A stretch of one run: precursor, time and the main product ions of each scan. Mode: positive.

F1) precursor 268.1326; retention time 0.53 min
m/e,Relative intensity
136.062,1.000
119.035,0.791
137.070,0.259
50.070,0.156
92.030,0.156
124.993,0.153
190.086,0.151
211.023,0.138
142.076,0.135
186.086,0.135
209.037,0.130
114.032,0.127
163.110,0.124
202.850,0.124

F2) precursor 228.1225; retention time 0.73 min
m/e,Relative intensity
167.069,1.000
149.061,0.227
118.098,0.211
145.099,0.195
208.101,0.192
177.059,0.185
60.003,0.182
105.936,0.179
150.051,0.175
124.032,0.172
91.032,0.169
160.988,0.169
107.046,0.166
109.099,0.166

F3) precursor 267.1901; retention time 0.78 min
m/e,Relative intensity
265.138,1.000
249.272,0.960
217.033,0.893
194.114,0.800
156.061,0.787
139.039,0.747
111.117,0.733
126.046,0.733
109.066,0.694
219.044,0.694
219.100,0.694
191.116,0.680
204.986,0.680
129.024,0.653

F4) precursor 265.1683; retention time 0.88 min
m/e,Relative intensity
263.123,1.000
162.911,0.808
167.085,0.781
191.061,0.781
108.972,0.726
141.068,0.726
167.108,0.712
221.041,0.685
142.078,0.671
246.142,0.671
168.962,0.644
177.062,0.644
179.025,0.644
203.051,0.603

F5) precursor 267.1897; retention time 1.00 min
m/e,Relative intensity
265.161,1.000
157.095,0.681
166.980,0.578
171.081,0.552
249.166,0.526
209.109,0.508
265.195,0.500
238.902,0.465
195.010,0.457
108.051,0.448
232.230,0.448
129.034,0.440
125.074,0.431
196.006,0.431

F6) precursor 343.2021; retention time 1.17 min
m/e,Relative intensity
183.099,1.000
105.032,0.299
184.098,0.232
163.075,0.228
181.085,0.198
165.088,0.179
168.084,0.147
110.989,0.143
298.087,0.138
177.138,0.113
263.086,0.108
186.115,0.101
105.889,0.097
170.828,0.092

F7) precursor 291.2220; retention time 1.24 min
m/e,Relative intensity
157.083,1.000
207.066,0.313
123.043,0.285
139.039,0.260
165.055,0.225
289.137,0.181
237.147,0.146
208.080,0.135
147.041,0.132
256.090,0.130
199.059,0.128
149.132,0.125
179.046,0.125
125.097,0.121

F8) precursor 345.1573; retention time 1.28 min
m/e,Relative intensity
183.113,1.000
105.042,0.615
163.089,0.254
185.099,0.213
184.123,0.203
181.069,0.196
141.052,0.174
108.847,0.153
105.061,0.148
94.026,0.143
249.127,0.140
139.054,0.133
189.112,0.128
153.069,0.116

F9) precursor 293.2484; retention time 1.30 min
m/e,Relative intensity
157.083,1.000
123.043,0.311
139.042,0.153
183.098,0.146
161.062,0.119
165.052,0.110
207.012,0.107
147.041,0.100
209.117,0.093
199.070,0.090
124.899,0.088
189.065,0.088
220.134,0.088
277.215,0.088

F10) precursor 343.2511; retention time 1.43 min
m/e,Relative intensity
183.099,1.000
184.102,0.321
105.033,0.153
163.076,0.129
164.091,0.104
143.010,0.097
167.006,0.097
275.107,0.097
127.006,0.092
237.990,0.086
298.174,0.084
187.014,0.082
91.054,0.081
221.026,0.079

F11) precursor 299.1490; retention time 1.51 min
m/e,Relative intensity
183.098,1.000
299.150,0.374
257.248,0.310
181.083,0.195
297.155,0.164
208.098,0.156
107.050,0.151
180.094,0.149
262.039,0.144
202.927,0.138
185.107,0.136
261.136,0.133
297.263,0.133
71.916,0.131

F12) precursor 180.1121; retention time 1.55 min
m/e,Relative intensity
162.082,1.000
155.032,0.623
119.053,0.589
171.086,0.391
153.072,0.384
159.082,0.384
100.038,0.371
154.172,0.344
144.059,0.338
164.109,0.331
136.988,0.324
95.048,0.318
122.051,0.318
95.023,0.311

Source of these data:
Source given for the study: LapTop
Instrument: maXis
Study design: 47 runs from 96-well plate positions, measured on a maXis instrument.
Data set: LapTop v2
